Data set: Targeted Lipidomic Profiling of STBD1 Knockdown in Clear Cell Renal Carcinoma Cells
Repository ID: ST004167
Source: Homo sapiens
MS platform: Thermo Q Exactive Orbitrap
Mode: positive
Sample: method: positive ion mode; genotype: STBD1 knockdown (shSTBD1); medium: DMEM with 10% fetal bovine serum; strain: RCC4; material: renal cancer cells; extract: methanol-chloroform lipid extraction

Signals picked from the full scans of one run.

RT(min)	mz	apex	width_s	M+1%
3.34	529.5311	2.3e5	15	34
3.34	839.6266	1.6e5	25	93
3.34	439.3400	1.2e5	13	29
3.34	810.5514	4.9e4	18	79
3.34	543.3836	4.9e4	13	-
3.34	565.7624	4.4e4	25	102
3.34	425.1979	3.5e4	58	-
3.34	677.8340	3.2e4	23	101
3.36	398.4360	3.3e5	13	30
3.36	565.3656	2.9e5	13	31
3.36	412.4153	5.3e4	12	30
3.36	581.3395	3.6e4	12	42
3.36	562.4840	3.3e4	10	43
3.36	726.5323	3.0e4	18	80
3.39	788.5385	4.4e4	20	84
3.39	614.7952	3.1e4	26	-
3.39	569.3304	3.0e4	12	45
3.45	766.5254	4.1e4	22	82
3.45	386.3996	3.9e4	12	26
3.45	663.1588	3.6e4	27	88
3.45	711.8568	2.7e4	25	147
3.48	328.3213	1.2e5	12	20
3.48	890.6607	3.1e4	27	102
3.48	340.3942	2.6e4	14	-
3.51	423.4678	8.7e4	12	28
3.51	298.3108	2.5e4	12	-
3.54	457.2874	1.1e5	12	34
3.54	558.4081	8.2e4	12	43
3.54	479.2694	5.4e4	12	31
3.54	544.3907	3.4e4	19	37
3.54	648.4836	3.2e4	30	117
3.54	599.7853	2.5e4	30	99
3.56	868.6480	1.4e5	25	108
3.56	744.5120	3.5e4	22	82
3.56	697.1818	2.6e4	27	149
3.59	585.1101	7.2e4	25	90
3.59	454.2329	3.5e4	62	-
3.62	682.5065	3.4e4	26	109
3.62	722.4992	2.8e4	20	81
3.65	316.3095	1.4e5	12	39
3.65	455.3352	3.7e4	12	-
3.65	633.8082	3.0e4	32	105
3.68	411.3089	3.8e4	14	25
3.68	628.1960	2.6e4	13	60
3.68	339.2884	2.4e4	15	-
3.71	552.4036	4.4e4	12	30
3.71	746.2145	2.4e4	29	82
3.82	585.5941	4.2e4	13	44
3.82	667.8309	2.9e4	31	123
3.85	529.3719	2.5e4	12	-
3.88	602.4643	9.2e4	14	40
3.88	716.5281	2.5e4	30	117
3.90	897.6690	1.4e5	27	99
3.90	310.3106	1.1e5	8	-
3.90	423.3450	9.7e4	8	21
3.90	427.3401	7.0e4	10	26
3.90	383.3520	5.1e4	8	-
3.90	266.1728	3.2e4	22	-
3.90	838.5589	2.9e4	12	50
3.90	725.5223	2.6e4	15	65
3.93	651.4050	2.4e5	10	43
3.93	673.3868	1.2e5	10	45
3.93	816.5756	3.6e4	23	44
3.93	702.1878	3.4e4	33	-
3.93	295.9567	2.6e4	18	-
3.96	604.4573	9.6e4	27	101
3.96	653.1554	3.1e4	29	108
3.99	703.5085	3.1e4	15	65
3.99	418.8802	3.0e4	78	-
3.99	750.8859	2.4e4	32	-
4.01	414.4309	2.5e4	15	-
4.04	681.4960	3.9e4	17	71
4.04	701.8535	2.7e4	28	44
4.07	256.2271	4.9e4	13	-
4.07	426.4673	2.7e4	12	-
4.10	677.4198	6.3e4	11	51
4.10	436.3402	5.9e4	11	-
4.10	638.4788	3.3e4	21	111
4.10	687.1776	2.7e4	30	118
4.12	747.5925	3.2e5	10	45
4.12	769.5746	1.6e5	10	50
4.12	746.5956	7.8e4	8	-
4.12	637.4694	4.9e4	15	51
4.12	659.4824	4.7e4	16	77
4.12	559.3615	4.4e4	20	42
4.12	768.5775	3.8e4	8	-
4.12	511.2563	3.4e4	11	-
4.12	502.3171	3.2e4	23	-
4.12	769.6466	3.2e4	8	-
4.12	742.6370	3.1e4	6	-
4.15	443.2682	7.6e4	11	27
4.15	481.3308	3.2e4	10	-
4.15	735.8755	2.6e4	15	130
4.15	618.1283	2.6e4	23	-
4.15	294.8880	2.5e4	39	-
4.15	432.2303	2.5e4	8	-
4.15	548.2023	2.5e4	11	-
4.18	786.4796	6.2e5	11	56
4.18	800.4952	4.7e5	11	56
4.18	744.4352	2.8e5	13	55
4.18	772.4639	2.2e5	11	56
4.18	758.4504	1.6e5	11	57
4.18	381.2976	1.3e5	13	24
4.21	565.3016	3.2e5	13	39
4.21	500.4675	2.6e5	11	38
4.21	730.4169	1.2e5	13	53
4.21	615.4559	4.1e4	13	86
4.23	699.3746	4.3e5	13	54
4.23	757.4277	2.6e5	8	-
4.23	743.4121	2.3e5	10	-
4.23	431.2278	1.0e5	13	-
4.23	522.4498	2.8e4	10	-
4.23	755.2225	2.6e4	15	-
4.26	721.3564	5.0e5	8	52
4.26	926.6890	1.3e5	24	100
4.26	737.3303	1.3e5	9	49
4.26	336.3260	6.1e4	13	-
4.26	441.4781	5.7e4	13	39
4.26	529.5307	4.9e4	15	43
4.26	672.5017	4.5e4	11	81
4.28	623.8041	1.2e5	28	118
4.28	367.3359	8.1e4	11	30
4.28	593.4426	5.4e4	13	50
4.28	492.4050	5.4e4	13	28
4.28	478.3893	3.9e4	11	-
4.28	618.4634	2.8e4	23	-
4.31	707.1937	2.4e4	27	-
4.34	803.5437	2.3e5	10	54
4.34	279.1591	1.6e5	13	21
4.34	454.2929	1.3e5	11	32
4.34	624.8077	3.1e4	29	-
4.34	721.1999	2.8e4	16	121
4.36	429.2404	5.3e5	13	29
4.36	436.3418	8.0e4	14	25
4.36	450.3579	5.3e4	11	-
4.36	571.4297	4.0e4	13	63
4.36	312.3260	3.2e4	13	-
4.36	549.4165	3.2e4	14	-
4.36	706.5247	3.1e4	31	87
4.36	413.2374	3.1e4	10	-
4.36	691.8492	2.6e4	29	-
4.36	657.8267	2.5e4	18	104
4.39	401.3415	3.6e4	10	-
4.39	770.2325	2.4e4	16	79
4.47	643.1516	1.1e5	28	-
4.47	478.4236	1.0e5	10	32
4.47	372.2933	9.2e4	15	28
4.47	256.2271	3.8e4	13	-
4.50	393.2981	4.8e4	10	24
4.50	439.3401	3.2e4	13	-
4.50	957.2146	3.0e4	28	-
4.50	527.4038	2.7e4	16	56
4.55	643.4859	1.3e5	31	64
4.55	566.4401	4.5e4	13	28
4.58	453.2292	3.4e5	76	-
4.58	955.7100	1.0e5	29	107
4.58	494.3612	4.4e4	15	-
4.64	601.5885	5.7e4	15	39
4.66	454.2328	5.6e4	74	-
4.69	644.1547	4.4e4	29	-
4.69	306.8945	3.7e4	16	-
4.69	217.1045	3.4e4	53	-
4.69	281.2110	2.5e4	18	-
4.72	664.3524	6.4e4	13	-
4.72	567.3806	3.6e4	11	-
4.72	279.0932	2.8e4	18	-
4.72	417.2175	2.5e4	15	-
4.72	316.8699	2.5e4	28	-
4.72	241.1431	2.4e4	15	-
4.74	441.3551	6.6e5	13	30
4.74	652.3527	5.5e5	13	40
4.74	679.3637	2.7e5	15	-
4.74	419.3731	1.3e5	13	32
4.74	261.1309	3.1e4	21	-
4.74	436.3997	3.0e4	13	-
4.74	684.2036	2.9e4	29	-
4.74	254.8991	2.8e4	19	-
4.74	292.2267	2.6e4	16	-
4.74	482.8561	2.6e4	15	-
4.74	457.3290	2.4e4	10	-
4.74	644.4933	2.4e4	52	-
4.77	684.3191	5.2e5	13	39
4.77	694.3996	3.3e5	13	51
4.77	711.5306	3.0e4	16	-
4.77	696.3111	2.7e4	11	-
4.77	724.4081	2.6e4	10	-
4.77	540.0256	2.4e4	10	-
4.77	300.2530	2.4e4	18	-
4.80	680.3856	5.7e5	13	38
4.80	1263.5972	4.0e5	13	74
4.80	681.3666	1.6e5	13	57
4.80	565.2479	9.3e4	13	35
4.80	425.1977	5.0e4	74	-
4.80	736.4468	4.2e4	13	-
4.80	1280.5763	3.7e4	10	-
4.80	1061.6589	3.7e4	8	60
4.80	492.8844	3.6e4	19	-
4.80	726.2061	2.9e4	18	-
4.80	557.8063	2.8e4	10	-
4.80	662.3370	2.5e4	13	-
4.82	407.3857	2.8e5	10	24
4.82	662.8332	1.2e5	26	-
4.82	643.2379	2.6e4	11	-
4.82	241.2160	2.5e4	57	-
4.85	557.5621	1.9e5	13	37
4.85	432.2384	3.0e4	29	-
4.85	491.4575	2.6e4	10	38
4.88	439.2135	2.0e5	76	-
4.88	426.4671	1.3e5	13	-
4.88	440.4466	5.8e4	13	-
4.88	593.3961	3.3e4	12	-
4.91	352.1084	1.5e5	76	-
4.91	984.7307	7.3e4	26	104
4.93	517.3560	1.6e5	12	28
4.93	511.2745	1.3e5	12	28
4.93	663.1672	9.2e4	21	-
4.96	560.4235	5.1e5	12	39
4.96	495.3003	4.7e5	12	31
4.96	518.3765	2.1e5	12	34
4.96	532.3924	1.3e5	12	42
4.96	662.4986	1.2e5	24	43
4.96	504.3607	9.9e4	12	36
4.96	546.4078	9.6e4	12	37
4.96	531.3717	7.9e4	12	25
4.96	338.0927	6.0e4	76	-
4.96	417.2556	5.5e4	12	24
4.96	490.3452	3.8e4	12	-
4.96	440.2171	3.0e4	76	-
5.02	772.6156	2.4e4	12	49
5.10	368.4255	1.6e5	12	26
5.10	451.4993	3.5e4	12	33
5.13	340.3578	4.3e4	10	34
5.16	728.5896	3.0e4	10	43
5.18	326.3421	5.2e4	10	21
5.18	1013.7536	5.0e4	19	140
5.21	681.8467	1.1e5	17	112
5.24	684.5635	3.6e4	10	31
5.27	642.4378	7.4e4	10	44
5.27	625.4111	4.5e4	10	47
5.27	422.3034	2.5e4	81	28
5.33	640.5368	4.0e4	9	36
5.33	580.4349	2.6e4	14	35
5.33	702.2170	2.5e4	7	-
5.35	367.3187	4.9e4	9	-
5.35	724.3209	2.8e4	17	47
5.38	385.2739	2.4e5	17	29
5.38	884.5448	1.1e5	18	51
5.38	701.1938	9.3e4	15	103
5.38	606.4503	4.9e4	15	38
5.38	528.4995	4.6e4	10	-
5.38	1042.7740	3.8e4	12	123
5.41	889.4999	7.1e4	20	52
5.41	867.5180	5.9e4	18	-
5.41	911.4821	5.8e4	18	53
5.44	596.5107	5.4e4	8	32
5.49	371.1014	9.7e4	10	35
5.49	538.3876	3.7e4	12	-
5.49	868.5215	3.6e4	18	-
5.52	487.3339	4.7e5	6	30
5.52	588.4540	2.3e5	6	36
5.52	574.4391	9.1e4	6	51
5.52	552.4838	8.6e4	8	-
5.52	849.5073	8.4e4	13	76
5.52	337.3430	4.4e4	6	-
5.52	355.0698	4.2e4	10	-
5.52	377.3264	3.3e4	41	-
5.52	564.4032	3.3e4	8	-
5.52	438.1972	3.1e4	25	-
5.52	600.4687	3.0e4	83	-
5.52	831.4971	2.8e4	6	-
5.52	376.3186	2.6e4	6	-
5.52	1071.7933	2.4e4	10	106
5.55	360.3236	6.1e5	8	18
5.55	406.3294	3.6e5	84	28
5.55	321.3152	3.1e5	8	24
5.55	422.2938	1.6e5	8	21
5.55	679.4353	1.4e5	8	44
5.55	340.3210	1.3e5	8	22
5.55	220.9345	9.6e4	15	-
5.55	451.3760	9.0e4	6	-
5.55	720.5406	7.5e4	10	80
5.55	424.8971	6.6e4	61	-
5.55	350.2667	6.4e4	50	23
5.55	411.3832	6.2e4	6	-
5.55	356.9095	5.6e4	31	-
5.55	311.2579	5.5e4	13	-
5.55	490.2816	4.6e4	6	-
5.55	558.2694	4.6e4	6	-
5.55	556.4425	4.1e4	48	26
5.55	414.8681	3.8e4	74	-
5.55	254.2476	3.7e4	8	-
5.55	430.9142	3.6e4	162	-
5.55	488.3950	3.5e4	8	-
5.55	621.3105	2.8e4	10	-
5.55	280.8902	2.7e4	18	-
5.55	254.8992	2.4e4	15	-
5.58	288.9220	3.6e5	31	4
5.58	586.4687	3.0e5	8	46
5.58	226.9514	1.6e5	77	-
5.58	282.2791	1.1e5	11	13
5.58	278.8933	8.7e4	34	-
5.58	228.1958	4.8e4	16	-
5.58	350.8925	4.5e4	13	-
5.58	362.9263	4.1e4	155	-
5.58	272.9443	4.0e4	10	-
5.58	295.9566	4.0e4	11	-
5.58	772.5496	3.3e4	21	56
5.58	420.8853	3.1e4	73	-
5.58	218.9197	2.7e4	58	-
5.58	336.3260	2.6e4	13	-
5.58	346.8807	2.4e4	63	-
5.58	701.4173	2.4e4	10	-
5.60	798.5642	8.0e4	11	51
5.60	800.5802	6.3e4	20	53
5.60	774.5643	5.9e4	11	45
5.60	816.5753	5.9e4	13	48
5.60	796.5479	4.6e4	8	46
5.60	824.5799	4.5e4	10	59
5.60	840.5754	3.7e4	10	50
5.60	782.5693	2.9e4	11	-
5.60	266.1727	2.8e4	8	-
5.60	790.5597	2.6e4	30	-
5.63	528.4992	3.5e5	8	37
5.63	822.5635	7.5e4	8	48
5.63	508.4578	5.3e4	8	-
5.63	820.5466	4.6e4	7	-
5.63	838.5582	4.5e4	10	-
5.63	587.3926	3.3e4	10	-
5.63	846.5631	3.1e4	7	-
5.63	428.3852	3.0e4	13	-
5.66	366.3229	3.4e4	7	-
5.66	459.2493	3.0e4	84	-
5.69	886.5599	3.3e4	18	58
5.69	473.2651	2.7e4	26	-
5.71	387.2896	5.0e4	15	27
5.74	469.5097	4.2e4	10	36
5.74	650.4764	4.0e4	11	45
5.77	557.5624	3.8e4	10	40
5.77	673.5287	3.2e4	11	46
5.77	464.4318	2.6e4	8	-
5.82	955.5705	3.8e5	10	57
5.82	939.5965	3.6e5	10	63
5.82	934.6412	2.9e5	7	57
5.82	528.4992	2.0e5	8	30
5.82	550.4812	5.0e4	8	38
5.85	337.2738	3.1e4	26	31
5.85	453.1679	3.0e4	48	34
5.85	586.5415	2.8e4	8	-
5.88	506.4550	1.4e5	8	32
5.96	340.3575	5.9e4	8	-
5.96	676.4913	2.5e4	20	52
5.99	629.6199	7.1e4	8	40
6.04	653.4417	5.1e5	8	40
6.04	675.4235	4.1e5	8	46
6.04	519.3685	2.9e5	8	34
6.04	691.3974	2.8e5	8	42
6.04	740.5466	2.7e5	8	60
6.04	754.5621	2.6e5	8	52
6.04	711.4947	1.7e5	8	18
6.04	698.5023	1.7e5	8	56
6.04	697.4789	1.4e5	8	-
6.04	501.3578	1.2e5	8	27
6.04	712.5154	1.2e5	8	46
6.04	726.5317	1.2e5	8	53
6.04	684.4836	8.4e4	8	28
6.04	337.3465	5.3e4	10	-
6.04	586.5409	3.1e4	8	50
6.07	385.2945	8.4e4	8	24
6.07	566.4550	4.4e4	13	30
6.07	587.5128	3.5e4	7	-
6.07	507.4584	3.3e4	8	-
6.07	440.2172	3.1e4	45	-
6.07	547.5203	2.9e4	7	-
6.09	325.2737	3.1e4	17	-
6.09	560.5045	2.8e4	7	-
6.15	585.5939	1.9e5	8	37
6.18	517.3455	7.5e4	8	37
6.18	618.4657	6.7e4	8	43
6.18	475.2985	3.9e4	8	34
6.18	604.4499	3.6e4	7	-
6.18	539.3272	2.6e4	7	-
6.21	792.5759	5.7e4	25	47
6.23	776.5809	2.1e5	12	42
6.23	468.4783	1.5e5	8	34
6.23	454.4987	6.4e4	8	31
6.29	852.5549	3.2e4	10	-
6.32	802.5963	5.7e4	26	54
6.32	818.5917	4.7e4	27	49
6.35	611.6100	3.6e4	8	35
6.38	600.5571	1.1e5	12	34
6.38	622.5393	4.5e4	8	30
6.43	368.3889	2.3e5	8	28
6.43	812.5446	4.6e4	16	-
6.43	801.5845	3.7e4	20	-
6.46	752.5228	1.5e5	10	56
6.46	294.9518	1.0e5	15	-
6.46	817.5002	6.0e4	20	-
6.46	623.5038	5.8e4	10	-
6.48	691.3970	7.1e5	8	46
6.48	313.2736	2.2e5	15	19
